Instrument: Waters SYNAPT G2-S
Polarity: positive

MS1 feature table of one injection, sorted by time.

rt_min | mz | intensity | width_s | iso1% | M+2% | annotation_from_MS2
3.22 | 311.148 | 4.3e4 | 21 | - | - |
3.22 | 463.157 | 3.1e4 | 17 | - | - |
3.22 | 293.138 | 3.1e4 | 17 | - | - |
3.22 | 247.133 | 1.5e4 | 17 | - | - |
3.22 | 229.122 | 1.2e4 | 25 | - | - |
3.22 | 275.128 | 1.1e4 | 25 | - | - |
3.22 | 403.134 | 7.8e3 | 28 | - | - |
3.22 | 329.159 | 7.5e3 | 21 | - | - |
3.22 | 201.127 | 7.4e3 | 12 | - | - |
3.22 | 409.144 | 7.2e3 | 17 | - | - |
3.22 | 211.131 | 6.3e3 | 20 | - | - |
3.22 | 219.138 | 5.4e3 | 17 | - | - |
3.22 | 291.131 | 5.3e3 | 12 | - | - |
3.22 | 389.167 | 4.9e3 | 28 | - | - |
3.22 | 159.117 | 4.9e3 | 17 | - | - |
3.22 | 265.144 | 4.2e3 | 12 | - | - |
3.22 | 231.138 | 3.7e3 | 25 | - | - |
3.22 | 427.156 | 3.5e3 | 28 | - | - |
3.22 | 249.148 | 3.3e3 | 17 | - | - |
3.22 | 269.149 | 3.2e3 | 12 | - | - |
3.22 | 147.117 | 3.2e3 | 17 | - | - |
3.22 | 173.133 | 3.0e3 | 28 | - | - |
3.22 | 481.217 | 3.0e3 | 28 | 26 | - |
3.22 | 120.081 | 2.8e3 | 20 | - | - |
3.28 | 272.186 | 4.6e4 | 17 | - | - |
3.28 | 213.112 | 4.7e3 | 28 | - | - |
3.28 | 188.071 | 3.6e3 | 17 | - | - |
3.28 | 130.065 | 3.0e3 | 17 | - | - |
3.28 | 273.167 | 2.8e3 | 20 | - | - |
3.36 | 284.186 | 2.4e4 | 15 | - | - |
3.36 | 385.146 | 1.4e4 | 15 | - | - |
3.36 | 165.091 | 3.3e3 | 15 | - | - |
3.42 | 203.070 | 3.5e3 | 16 | - | - |
3.42 | 449.178 | 2.7e3 | 20 | - | - |
3.47 | 221.079 | 1.2e4 | 15 | - | - |
3.47 | 345.152 | 1.2e4 | 15 | - | - |
3.47 | 181.086 | 9.7e3 | 15 | - | - |
3.47 | 411.199 | 6.3e3 | 15 | - | - |
3.47 | 153.091 | 5.5e3 | 12 | - | - |
3.47 | 135.081 | 5.3e3 | 15 | - | - |
3.47 | 330.136 | 4.6e3 | 20 | - | - |
3.47 | 237.044 | 4.4e3 | 33 | - | - |
3.47 | 306.189 | 3.1e3 | 65 | - | - |
3.47 | 243.060 | 2.9e3 | 15 | - | - |
3.55 | 332.243 | 1.4e4 | 16 | 17 | - |
3.55 | 425.142 | 7.0e3 | 20 | - | - |
3.55 | 371.167 | 6.7e3 | 28 | - | - |
3.55 | 225.110 | 4.8e3 | 16 | - | - |
3.55 | 191.107 | 3.4e3 | 16 | - | - |
3.61 | 170.060 | 1.5e5 | 13 | - | - |
3.61 | 115.054 | 6.7e3 | 21 | - | - |
3.61 | 367.136 | 5.0e3 | 16 | - | - |
3.61 | 209.116 | 3.9e3 | 57 | - | - |
3.61 | 365.120 | 3.4e3 | 16 | - | - |
3.69 | 483.146 | 2.8e4 | 23 | - | - |
3.69 | 267.122 | 1.8e4 | 16 | 13 | - |
3.69 | 302.196 | 1.8e4 | 13 | - | - |
3.69 | 130.066 | 8.2e3 | 16 | - | - |
3.69 | 328.211 | 7.6e3 | 16 | - | - |
3.69 | 307.116 | 5.2e3 | 25 | - | - |
3.69 | 311.148 | 4.4e3 | 16 | - | - |
3.69 | 249.112 | 4.4e3 | 40 | - | - |
3.69 | 469.201 | 3.1e3 | 20 | - | - |
3.75 | 383.130 | 4.3e4 | 16 | 16 | - |
3.75 | 305.186 | 1.3e4 | 13 | - | - |
3.75 | 207.101 | 6.1e3 | 16 | 17 | - |
3.75 | 180.102 | 4.1e3 | 36 | - | - |
3.75 | 473.198 | 3.5e3 | 16 | - | - |
3.75 | 165.055 | 2.8e3 | 16 | - | - |
3.75 | 167.107 | 2.6e3 | 16 | - | - |
3.83 | 131.049 | 4.1e4 | 15 | - | - |
3.83 | 193.120 | 2.6e4 | 15 | - | - |
3.83 | 370.155 | 1.3e4 | 28 | - | - |
3.83 | 425.143 | 1.1e4 | 16 | 23 | - |
3.83 | 233.117 | 6.8e3 | 15 | - | - |
3.83 | 407.133 | 5.8e3 | 15 | - | - |
3.83 | 153.128 | 5.6e3 | 15 | - | - |
3.83 | 443.153 | 4.2e3 | 32 | - | - |
3.83 | 481.131 | 3.9e3 | 15 | - | - |
3.83 | 400.081 | 3.7e3 | 28 | - | - |
3.89 | 185.115 | 1.8e4 | 20 | - | - |
3.89 | 251.126 | 3.4e3 | 16 | - | - |
3.94 | 454.206 | 4.0e3 | 12 | - | - |
3.94 | 199.180 | 3.4e3 | 15 | - | - |
3.94 | 425.177 | 2.5e3 | 25 | - | - |
4.08 | 265.105 | 7.4e3 | 16 | 16 | - |
4.08 | 227.059 | 4.8e3 | 25 | - | - |
4.08 | 211.095 | 4.0e3 | 13 | - | - |
4.08 | 326.196 | 3.0e3 | 16 | - | - |
4.16 | 451.193 | 9.0e3 | 16 | 24 | - |
4.16 | 435.198 | 7.2e3 | 23 | - | - |
4.16 | 473.238 | 3.3e3 | 33 | 27 | - |
4.16 | 548.270 | 2.6e3 | 16 | - | - |
4.30 | 130.066 | 6.7e4 | 23 | - | - |
4.35 | 369.152 | 1.6e6 | 17 | 15 | - |
4.35 | 311.149 | 1.8e5 | 20 | 15 | 2 | C16H23O6+
4.35 | 271.165 | 1.6e5 | 12 | - | - |
4.35 | 731.278 | 1.4e5 | 28 | 30 | - |
4.35 | 715.312 | 1.4e5 | 28 | - | - |
4.35 | 385.124 | 4.7e4 | 17 | 15 | 8 |
4.35 | 265.143 | 4.5e4 | 17 | - | - |
4.35 | 135.117 | 4.4e4 | 17 | 10 | - |
4.35 | 130.050 | 3.1e4 | 12 | - | - |
4.35 | 107.086 | 2.8e4 | 17 | - | - |
4.35 | 153.128 | 2.8e4 | 17 | - | - |
4.35 | 247.133 | 2.3e4 | 20 | - | - |
4.35 | 193.120 | 2.2e4 | 17 | - | - |
4.35 | 254.139 | 2.1e4 | 12 | - | - |
4.35 | 283.154 | 1.9e4 | 23 | - | - |
4.35 | 275.127 | 1.8e4 | 20 | - | - |
4.35 | 147.077 | 1.7e4 | 12 | - | - |
4.35 | 193.062 | 1.6e4 | 20 | - | - |
4.35 | 129.066 | 1.6e4 | 12 | - | - |
4.35 | 184.057 | 1.3e4 | 25 | - | - |
4.35 | 125.096 | 1.3e4 | 17 | 8 | - |
4.35 | 400.081 | 9.6e3 | 20 | 41 | - |
4.35 | 391.133 | 9.1e3 | 28 | - | - |
4.35 | 295.151 | 9.1e3 | 17 | - | - |
4.35 | 309.121 | 8.8e3 | 12 | - | - |
4.35 | 231.138 | 7.2e3 | 20 | - | - |
4.35 | 328.211 | 7.2e3 | 17 | - | - |
4.35 | 249.148 | 7.0e3 | 20 | - | - |
4.35 | 105.070 | 6.4e3 | 17 | - | - |
4.35 | 118.065 | 6.1e3 | 17 | - | - |
4.35 | 123.081 | 5.3e3 | 17 | - | - |
4.35 | 141.018 | 5.0e3 | 20 | - | - |
4.35 | 219.138 | 4.6e3 | 17 | - | - |
4.35 | 163.112 | 4.2e3 | 20 | - | - |
4.35 | 267.121 | 4.1e3 | 23 | - | - |
4.35 | 199.076 | 4.0e3 | 23 | - | - |
4.35 | 223.133 | 4.0e3 | 28 | - | - |
4.35 | 205.122 | 4.0e3 | 20 | - | - |
4.35 | 159.117 | 3.9e3 | 17 | - | - |
4.35 | 165.128 | 3.9e3 | 12 | - | - |
4.35 | 201.127 | 3.6e3 | 25 | - | - |
4.35 | 172.976 | 3.4e3 | 17 | - | - |
4.35 | 143.086 | 3.2e3 | 20 | - | - |
4.35 | 409.182 | 3.2e3 | 17 | - | - |
4.35 | 403.089 | 3.1e3 | 28 | - | - |
4.35 | 133.101 | 3.0e3 | 17 | - | - |
4.35 | 177.127 | 2.7e3 | 12 | - | - |
4.35 | 203.106 | 2.6e3 | 36 | - | - |
4.35 | 147.117 | 2.6e3 | 20 | - | - |
4.35 | 128.062 | 2.6e3 | 20 | - | - |
4.41 | 429.172 | 8.0e4 | 20 | 19 | - |
4.41 | 509.161 | 8.0e3 | 28 | - | - |
4.41 | 223.073 | 6.6e3 | 20 | - | - |
4.41 | 197.081 | 6.6e3 | 33 | - | - |
4.41 | 149.133 | 6.3e3 | 15 | - | - |
4.41 | 195.137 | 4.6e3 | 23 | - | - |
4.41 | 253.142 | 4.4e3 | 25 | - | - |
4.41 | 451.155 | 2.7e3 | 15 | - | - |
4.49 | 137.060 | 3.0e3 | 16 | - | - |
4.55 | 227.126 | 2.6e3 | 16 | - | - |
4.63 | 369.152 | 5.0e5 | 12 | 14 | - |
4.63 | 311.148 | 3.6e4 | 12 | - | - |
4.63 | 193.062 | 2.4e4 | 12 | 19 | - |
4.63 | 293.138 | 2.0e4 | 16 | 18 | - |
4.63 | 385.123 | 1.9e4 | 23 | - | - |
4.63 | 135.117 | 1.4e4 | 16 | - | - |
4.63 | 391.133 | 1.2e4 | 16 | - | - |
4.63 | 265.143 | 1.1e4 | 16 | - | - |
4.63 | 184.057 | 1.0e4 | 12 | - | - |
4.63 | 107.086 | 9.3e3 | 16 | - | - |
4.63 | 153.128 | 8.3e3 | 23 | - | - |
4.63 | 247.133 | 8.3e3 | 20 | - | - |
4.63 | 286.201 | 8.2e3 | 16 | - | - |
4.63 | 193.121 | 8.2e3 | 16 | - | - |
4.63 | 400.081 | 7.3e3 | 12 | - | - |
4.63 | 330.227 | 6.7e3 | 16 | - | - |
4.63 | 431.122 | 6.3e3 | 12 | - | - |
4.63 | 275.127 | 5.6e3 | 16 | - | - |
4.63 | 291.120 | 4.0e3 | 21 | - | - |
4.63 | 407.167 | 2.8e3 | 25 | - | - |
4.63 | 445.147 | 2.8e3 | 32 | - | - |
4.63 | 229.122 | 2.6e3 | 23 | - | - |
4.69 | 328.212 | 6.5e3 | 20 | - | - |
4.77 | 121.065 | 4.0e3 | 20 | - | - |
4.77 | 163.076 | 3.6e3 | 20 | - | - |
4.77 | 195.912 | 2.8e3 | 176 | - | - |
4.82 | 494.202 | 3.8e3 | 25 | - | - |
4.88 | 330.227 | 5.2e4 | 15 | - | - |
4.88 | 369.152 | 4.4e4 | 15 | 17 | - |
4.88 | 452.191 | 7.3e3 | 24 | - | - |
4.88 | 193.121 | 4.0e3 | 15 | - | - |
4.88 | 391.133 | 3.1e3 | 23 | - | - |
4.96 | 303.086 | 3.7e4 | 13 | 17 | - |
4.96 | 267.120 | 3.3e4 | 16 | - | - |
4.96 | 180.102 | 2.5e4 | 16 | 11 | - |
4.96 | 305.186 | 1.4e4 | 36 | 26 | 3 |
4.96 | 501.099 | 1.0e4 | 24 | - | - |
4.96 | 424.189 | 8.7e3 | 12 | - | - |
4.96 | 371.167 | 6.8e3 | 16 | - | - |
4.96 | 449.178 | 5.8e3 | 24 | - | - |
4.96 | 209.117 | 4.8e3 | 16 | - | - |
4.96 | 203.107 | 3.9e3 | 12 | - | - |
5.02 | 385.146 | 5.4e3 | 16 | - | - |
5.10 | 473.238 | 1.2e4 | 12 | 30 | - |
5.10 | 137.988 | 3.0e3 | 197 | - | - |
5.23 | 286.201 | 1.4e6 | 12 | 14 | - |
